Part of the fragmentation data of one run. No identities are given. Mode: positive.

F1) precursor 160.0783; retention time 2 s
56.942	7
72.937	13
75.026	17
92.052	13
97.969	26
113.963	100
118.032	27
127.979	6
136.042	5
141.958	12

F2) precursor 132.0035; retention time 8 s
72.937	100
73.065	9
75.026	14
78.999	13
88.004	22
89.002	9
90.948	9
113.963	77
115.964	34
117.959	17

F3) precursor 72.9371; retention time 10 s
55.054	100
56.050	60
69.171	70
72.937	79

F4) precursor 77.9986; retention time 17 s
56.965	7
61.011	32
62.018	8
62.990	2
63.998	100
66.198	1

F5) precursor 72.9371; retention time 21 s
50.436	31
53.422	33
55.054	73
56.050	40
57.735	34
72.937	100

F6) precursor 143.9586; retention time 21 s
61.007	8
62.929	6
70.013	11
84.960	100
97.101	5
98.060	5
103.955	48
104.008	15
121.966	19
122.019	16

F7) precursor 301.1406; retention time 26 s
124.052	8
173.869	9
190.873	17
206.888	10
208.883	30
218.868	100
235.871	10
236.839	9
236.878	66
301.140	14

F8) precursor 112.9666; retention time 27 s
67.054	3
70.942	2
71.940	3
72.937	100
79.054	3
79.996	2
85.065	2
89.002	2
95.085	2
96.081	3

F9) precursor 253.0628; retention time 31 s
72.937	10
113.963	100
130.979	10
144.995	15
168.010	11
189.021	38
190.024	8
207.032	17
212.037	87
230.047	15

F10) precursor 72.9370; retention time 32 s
55.054	76
59.497	36
62.828	41
72.937	100

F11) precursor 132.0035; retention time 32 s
72.937	100
75.026	3
78.999	5
88.004	7
89.002	4
90.948	9
113.964	77
115.964	16
117.959	8
127.979	5

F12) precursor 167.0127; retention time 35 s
73.065	12
84.960	100
85.945	6
105.963	6
108.961	8
111.021	4
125.964	6
125.986	5
126.972	12
142.967	5

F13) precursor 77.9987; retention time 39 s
53.666	1
56.965	4
59.805	2
61.011	43
61.720	2
62.019	4
62.624	2
63.998	100
75.501	2

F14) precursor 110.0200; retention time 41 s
56.965	15
61.007	18
68.994	28
70.013	20
72.937	85
77.999	100
78.999	24
87.004	75
88.004	32
90.948	23

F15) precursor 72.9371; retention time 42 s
55.054	75
72.937	100

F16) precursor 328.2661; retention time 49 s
75.026	43
98.984	40
117.073	6
172.862	7
190.872	27
208.883	27
218.867	50
236.877	31
246.862	100
264.873	42

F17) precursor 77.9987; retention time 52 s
56.965	17
58.684	2
61.011	42
62.019	2
62.990	3
63.998	100

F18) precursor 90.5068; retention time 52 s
55.055	2
56.965	100
57.027	2
61.007	5
62.024	3
65.039	11
70.013	16
70.980	3
72.081	3
72.937	50

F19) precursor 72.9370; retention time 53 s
54.694	32
55.054	56
64.406	35
65.039	36
68.698	38
72.937	100

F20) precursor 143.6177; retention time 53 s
61.007	3
70.012	3
79.878	2
79.883	3
81.999	4
84.960	100
88.085	4
88.889	3
88.893	4
97.101	1

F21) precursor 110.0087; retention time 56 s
56.965	77
61.007	94
68.993	13
70.013	100
72.937	38
77.999	41
78.999	12
79.018	33
87.004	31
88.004	15

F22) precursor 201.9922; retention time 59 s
56.965	11
84.960	81
101.950	22
113.963	27
115.007	28
130.008	27
133.017	14
137.964	18
141.958	18
161.012	100

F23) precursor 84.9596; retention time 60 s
55.064	5
56.965	100
84.960	88

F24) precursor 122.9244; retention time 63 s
56.965	40
61.007	73
70.013	100
70.980	3
77.020	5
79.018	44
82.014	3
86.025	4
88.023	2
95.049	4

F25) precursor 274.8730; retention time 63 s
95.060	3
113.071	51
122.924	100
186.922	3
214.917	14
232.928	4

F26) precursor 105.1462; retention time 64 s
58.065	8
60.081	100
61.084	9

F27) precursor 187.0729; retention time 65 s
55.934	17
97.969	15
100.957	15
101.964	71
109.101	14
113.964	100
119.975	43
141.959	19
145.954	14
163.940	19

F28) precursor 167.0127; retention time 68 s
59.049	2
73.065	5
84.960	100
105.963	5
108.961	1
125.986	4
126.972	2
149.024	1
149.045	1
150.055	20

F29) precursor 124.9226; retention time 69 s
60.986	2
79.054	3
80.049	2
84.960	19
89.940	3
108.044	100
109.039	2

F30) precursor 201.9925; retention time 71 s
70.065	8
78.997	22
102.013	13
113.964	10
130.008	100
137.964	8
141.959	8
142.087	4
143.031	4
184.096	4

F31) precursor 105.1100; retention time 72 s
60.081	40
60.996	7
91.894	7
99.139	8
100.098	14
100.106	10
101.079	15
102.073	33
103.083	100
105.110	40

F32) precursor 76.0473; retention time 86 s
56.965	4
57.034	100
57.361	2
58.029	12
58.037	13
59.049	5
62.989	2

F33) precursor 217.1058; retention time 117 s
69.070	6
83.049	8
101.060	4
111.044	16
111.117	3
155.070	33
173.081	27
182.081	3
199.096	2
217.105	100

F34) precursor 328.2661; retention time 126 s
75.026	100
90.904	3
93.037	12
98.984	91
116.070	3
117.055	4
117.073	6
153.019	18
167.034	4
286.222	4

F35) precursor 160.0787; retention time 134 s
56.942	8
72.937	14
75.026	29
92.053	26
97.969	23
113.964	100
118.032	45
133.065	16
136.042	6
141.959	12

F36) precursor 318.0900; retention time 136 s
69.033	3
83.049	8
111.044	4
127.039	10
153.018	100
154.022	15
155.023	3
171.028	13
179.069	14
195.066	3

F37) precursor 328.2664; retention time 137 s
70.065	3
75.026	100
93.036	4
98.984	77
117.073	10
167.034	11
215.137	4
286.219	13

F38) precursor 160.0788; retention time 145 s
56.942	8
72.937	14
75.026	30
92.053	27
97.969	26
113.964	100
118.032	50
133.065	15
136.042	10
141.959	11

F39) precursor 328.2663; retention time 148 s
75.026	99
83.096	3
93.037	4
98.984	100
117.073	12
167.034	11
221.894	3
286.220	16
304.231	4
307.664	3

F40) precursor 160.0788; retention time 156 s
56.942	8
72.937	14
75.026	30
92.053	22
97.969	21
113.964	100
118.032	40
127.979	8
133.065	15
141.958	14

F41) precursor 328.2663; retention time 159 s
75.026	100
80.037	3
93.037	6
98.984	91
117.073	16
196.876	3
286.221	16
304.232	4

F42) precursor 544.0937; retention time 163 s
85.028	3
97.029	3
167.070	16
189.056	3
259.025	3
277.034	50
278.039	4
300.948	3
303.013	100
531.982	2

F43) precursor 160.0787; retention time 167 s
56.942	7
72.937	15
75.026	21
92.052	19
97.969	22
113.964	100
118.032	33
127.979	6
133.065	13
141.958	11

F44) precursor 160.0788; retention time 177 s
56.942	8
72.937	14
75.026	22
92.052	17
97.969	24
113.963	100
118.032	35
127.979	7
133.064	11
141.958	10

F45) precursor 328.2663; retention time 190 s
75.026	100
89.042	3
93.037	5
98.984	96
117.073	13
153.018	3
167.034	39
195.791	3
286.219	11

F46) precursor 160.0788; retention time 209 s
56.942	7
72.937	13
75.026	22
92.052	17
97.969	21
113.964	100
118.032	31
127.979	6
133.064	10
141.958	12

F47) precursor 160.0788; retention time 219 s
56.943	8
72.937	13
75.026	20
92.053	18
97.969	26
113.964	100
118.032	32
127.979	7
133.065	11
141.959	12

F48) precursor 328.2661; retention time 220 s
62.901	2
63.042	2
75.026	100
93.036	7
98.984	95
117.073	11
167.034	28
286.219	14
287.109	3

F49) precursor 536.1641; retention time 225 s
149.045	17
221.083	4
281.049	25
299.062	7
303.013	100
304.017	7
354.736	4
396.343	4
400.425	4
463.783	4

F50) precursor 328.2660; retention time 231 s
75.026	100
89.041	4
93.037	5
98.984	97
117.073	12
155.925	3
167.034	40
178.938	3
286.220	5
323.969	3

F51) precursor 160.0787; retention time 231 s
56.942	8
72.937	14
75.026	27
92.052	22
97.969	29
113.964	100
118.032	41
127.979	7
133.064	11
141.958	12

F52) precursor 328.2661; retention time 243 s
75.026	100
93.037	3
98.984	58
117.073	14
167.034	3
167.070	15
223.006	3
239.000	3
286.219	13
304.230	6

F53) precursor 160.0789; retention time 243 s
56.942	7
72.937	13
75.026	23
92.052	20
97.969	25
113.964	100
118.032	37
133.065	12
136.042	8
141.958	11

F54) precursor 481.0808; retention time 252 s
100.112	10
167.070	100
176.192	4
223.006	8
265.737	5
266.994	9
290.079	5
313.107	18
386.938	5
402.041	7

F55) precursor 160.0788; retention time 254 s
56.942	7
72.937	14
75.026	18
92.052	14
97.969	22
113.964	100
118.032	28
127.979	8
133.065	10
141.958	12

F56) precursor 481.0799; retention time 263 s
100.112	21
167.070	100
180.077	5
190.138	4
191.071	4
223.005	13
266.994	10
301.105	5
313.108	10
401.029	3

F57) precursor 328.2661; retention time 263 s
75.026	100
93.037	14
98.984	96
117.073	15
137.059	4
200.778	3
236.984	4
242.232	4
254.135	3
286.220	14

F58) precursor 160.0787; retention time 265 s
56.942	9
72.937	14
75.026	24
92.053	21
97.969	26
113.964	100
118.032	40
133.065	14
136.042	7
141.958	14

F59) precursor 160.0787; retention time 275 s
56.942	8
72.937	13
75.026	23
92.053	17
97.969	25
113.964	100
118.032	31
127.979	8
133.065	10
141.959	14

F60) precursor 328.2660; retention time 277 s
75.026	100
88.096	3
89.042	3
93.037	4
98.984	87
100.093	3
117.073	14
286.220	12
304.229	4
326.017	3

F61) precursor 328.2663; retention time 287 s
75.026	100
89.060	4
93.036	14
98.984	95
117.073	16
242.232	3
286.220	16
303.919	3
304.231	5
310.704	3

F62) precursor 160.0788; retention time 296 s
56.942	10
72.937	13
75.026	26
92.052	24
97.969	24
113.964	100
118.032	43
127.979	7
133.065	13
141.958	11

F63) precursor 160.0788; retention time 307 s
56.942	8
72.937	13
75.026	19
92.052	17
97.969	27
113.964	100
118.032	28
127.979	7
133.065	8
141.958	12

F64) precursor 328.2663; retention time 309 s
75.026	100
89.041	3
93.037	4
98.984	91
117.073	13
160.082	3
261.766	3
286.220	11
286.712	3
304.231	3

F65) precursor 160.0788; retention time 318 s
56.942	6
72.937	14
75.026	18
92.053	15
97.969	22
113.964	100
118.032	29
127.979	7
133.065	9
141.958	12

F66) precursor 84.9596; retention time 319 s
56.050	32
56.965	54
57.034	32
67.016	48
67.054	100
84.960	26

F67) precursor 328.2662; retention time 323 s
75.026	100
89.041	2
93.036	12
98.984	84
117.073	16
151.039	4
153.018	3
242.230	3
246.860	4
286.220	11

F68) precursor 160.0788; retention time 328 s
56.942	7
72.937	14
75.026	21
92.052	17
97.969	24
113.963	100
118.032	33
127.979	8
133.064	9
141.958	12

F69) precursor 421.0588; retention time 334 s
75.026	26
137.060	100
149.045	22
233.281	6
236.984	6
253.087	7
303.236	7
321.983	6
384.924	6
396.284	6

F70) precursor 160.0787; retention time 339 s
56.942	7
72.937	13
75.026	24
92.052	18
97.969	20
113.963	100
118.032	38
127.979	6
133.065	9
141.958	11

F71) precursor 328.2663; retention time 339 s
50.001	2
75.026	100
93.037	7
98.984	97
117.073	6
157.083	37
202.769	3
286.220	16
318.158	4

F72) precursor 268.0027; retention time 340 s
98.984	49
135.100	6
163.075	7
167.071	11
177.091	56
192.995	8
195.101	100
207.030	14
207.853	7

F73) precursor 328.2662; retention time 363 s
59.066	3
75.026	100
93.036	5
98.984	84
115.895	3
117.073	14
157.084	4
185.103	3
286.221	11
304.231	3

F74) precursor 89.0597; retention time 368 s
56.965	13
61.029	100
70.065	14
72.044	11
89.060	4

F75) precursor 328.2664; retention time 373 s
75.026	100
89.041	3
91.889	3
93.036	5
98.984	85
117.073	14
134.047	2
246.860	3
286.219	12
304.228	3

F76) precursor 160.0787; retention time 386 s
56.942	8
72.937	14
75.026	24
92.052	19
97.969	23
113.964	100
118.032	40
133.065	8
136.042	7
141.958	11

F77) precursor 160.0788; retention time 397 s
56.942	8
72.937	14
75.026	29
92.052	24
97.969	27
113.964	100
118.032	47
133.065	11
136.042	8
141.958	13

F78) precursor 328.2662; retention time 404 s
75.026	100
76.025	2
89.042	6
93.036	4
98.984	89
117.073	11
131.949	3
286.219	13
304.231	6

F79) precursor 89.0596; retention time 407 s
56.965	9
61.029	100
70.065	10
72.044	12
89.060	12

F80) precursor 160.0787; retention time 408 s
72.937	12
75.026	38
92.052	29
97.969	20
113.964	100
118.032	61
127.979	8
133.065	12
136.042	10
141.958	13

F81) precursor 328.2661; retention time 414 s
67.035	3
75.026	100
93.036	4
98.984	77
117.073	11
149.060	3
169.058	3
179.136	3
286.221	12

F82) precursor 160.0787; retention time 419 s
72.937	12
75.026	43
92.052	37
97.969	24
113.964	100
118.032	69
127.979	9
133.065	13
136.042	11
141.958	13

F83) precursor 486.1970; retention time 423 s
97.028	2
127.039	6
153.018	57
154.021	6
167.070	16
171.029	6
209.081	2
331.117	100
332.122	20

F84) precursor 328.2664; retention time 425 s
62.062	3
75.026	87
76.006	2
93.036	4
98.984	100
117.073	13
131.131	2
163.154	3
230.148	3
286.220	11

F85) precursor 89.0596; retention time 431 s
61.029	100
63.978	5
70.065	10
72.044	26
89.060	7

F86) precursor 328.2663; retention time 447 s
75.026	100
76.026	3
93.037	4
98.984	88
103.076	3
117.073	12
167.071	4
177.906	3
286.218	5
304.230	6

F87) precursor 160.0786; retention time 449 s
72.937	9
74.042	12
75.026	57
92.053	51
97.969	16
113.964	74
118.032	100
133.065	16
136.042	18
141.959	8

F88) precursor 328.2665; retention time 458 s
75.026	100
89.041	4
93.036	7
98.984	76
103.075	5
117.073	12
137.060	4
241.086	3
286.220	14
304.230	5

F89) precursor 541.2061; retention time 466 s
153.018	2
161.060	2
167.070	36
189.091	8
191.070	2
219.101	100
220.105	19
295.096	9
301.105	2
327.123	6

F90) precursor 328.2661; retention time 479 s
75.026	100
93.036	11
98.984	88
117.073	19
137.059	22
150.067	22
167.070	4
286.219	15
287.035	5
304.232	4

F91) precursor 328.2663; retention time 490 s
75.026	100
89.041	5
93.037	7
98.984	82
117.073	13
137.060	18
150.068	23
161.060	4
217.049	4
286.220	16

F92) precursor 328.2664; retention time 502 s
75.026	100
98.984	82
117.073	12
133.065	6
137.060	19
161.059	11
162.067	31
177.055	6
286.219	18
297.076	42

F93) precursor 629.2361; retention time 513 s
137.059	100
161.060	9
191.071	9
205.047	59
259.095	9
265.085	15
271.097	21
277.086	16
283.095	9
297.112	31

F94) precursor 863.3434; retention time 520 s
167.070	16
177.054	14
181.086	15
197.081	54
209.081	31
249.111	94
250.115	31
251.117	13
443.167	100
444.170	18

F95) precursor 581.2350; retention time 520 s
118.032	33
137.059	73
151.075	9
160.079	24
163.075	10
167.070	37
181.086	9
219.102	11
249.112	100
250.115	10

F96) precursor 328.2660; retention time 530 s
75.026	100
93.036	7
98.984	82
117.073	9
137.060	21
279.064	9
283.094	6
286.218	14
304.230	7
311.091	31

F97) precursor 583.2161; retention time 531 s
159.080	2
189.091	11
191.106	1
193.049	19
201.091	3
219.101	100
220.105	6
249.112	1

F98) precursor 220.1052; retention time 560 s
87.044	3
119.085	4
159.116	4
161.060	4
161.131	2
175.075	11
177.091	100
178.094	4
203.143	3
220.104	4

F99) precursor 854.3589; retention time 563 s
167.070	4
183.065	19
217.086	20
218.093	11
219.101	54
231.101	25
337.106	12
369.132	14
401.159	100
402.163	13

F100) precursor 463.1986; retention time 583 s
137.060	6
159.080	3
167.070	4
187.075	3
216.078	3
217.086	5
231.101	35
249.112	34
291.122	100
292.126	8

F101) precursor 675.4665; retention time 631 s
75.026	23
133.101	5
153.092	14
239.181	5
257.191	14
275.200	80
276.203	5
293.211	100
294.213	6
311.221	5

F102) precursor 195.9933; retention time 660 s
72.937	14
81.033	3
112.966	4
113.964	100
125.060	5
127.979	7
145.028	3
151.039	12
177.054	7
179.070	6

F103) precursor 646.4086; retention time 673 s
50.976	4
63.938	4
75.026	5
87.960	4
89.059	5
211.204	5
301.140	100
302.144	8
349.147	19
368.258	54

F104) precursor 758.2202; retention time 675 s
73.047	48
149.045	66
221.084	46
225.043	19
281.051	100
285.010	18
299.060	45
341.018	29
344.977	21
359.028	17

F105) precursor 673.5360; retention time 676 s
75.026	100
89.042	2
93.036	7
117.073	35
286.219	20
287.222	2
304.229	10
328.265	11
401.667	1
543.431	1

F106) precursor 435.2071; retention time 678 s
88.076	6
157.084	29
184.867	5
333.152	23
335.166	88
336.169	5
352.177	6
353.177	100
353.951	5
354.180	5

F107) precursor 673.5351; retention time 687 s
75.026	100
76.025	1
89.042	2
93.036	5
117.073	33
286.219	20
287.222	1
304.231	10
328.265	10
360.238	2

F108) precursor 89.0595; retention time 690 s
61.029	34
70.065	100
72.044	73
72.080	24

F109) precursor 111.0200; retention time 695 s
77.998	100
88.004	94
93.070	72

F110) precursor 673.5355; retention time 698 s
75.026	100
76.025	1
89.042	5
93.036	6
117.073	34
286.219	21
287.222	1
304.230	10
328.266	9

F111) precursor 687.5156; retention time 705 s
75.026	100
93.036	5
117.073	31
183.174	5
226.181	5
286.218	17
286.874	3
328.268	4
497.173	3
566.508	3

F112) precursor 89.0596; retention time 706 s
70.065	100
72.044	58
72.081	41

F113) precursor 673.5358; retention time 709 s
75.026	100
76.026	2
89.042	4
93.037	7
117.073	31
286.219	18
287.224	1
304.230	8
328.266	10
360.241	1

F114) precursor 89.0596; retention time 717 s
61.028	29
70.065	53
72.044	100
72.081	54

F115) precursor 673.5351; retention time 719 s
75.026	100
76.025	1
89.042	5
93.037	6
117.073	31
286.219	20
287.222	1
304.230	9
328.266	7
360.238	1

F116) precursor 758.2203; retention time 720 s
73.047	54
149.045	77
221.084	52
225.043	27
239.094	13
281.051	100
285.009	14
299.061	52
341.017	37
359.028	23

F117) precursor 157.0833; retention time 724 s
66.957	3
68.950	3
75.026	7
102.091	5
157.083	100

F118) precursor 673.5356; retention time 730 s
75.026	100
76.025	3
89.042	5
93.036	8
117.073	31
286.219	20
287.224	1
304.230	10
328.265	9

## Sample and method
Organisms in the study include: Aspergillaceae sp., Meruliaceae sp.
Acquired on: Q Exactive Plus
Preparation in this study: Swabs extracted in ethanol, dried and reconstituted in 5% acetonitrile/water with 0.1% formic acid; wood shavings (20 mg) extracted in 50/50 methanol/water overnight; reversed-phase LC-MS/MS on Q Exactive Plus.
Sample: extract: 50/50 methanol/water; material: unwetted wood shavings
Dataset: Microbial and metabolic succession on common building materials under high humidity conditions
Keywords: metabolomics, built environment, wood
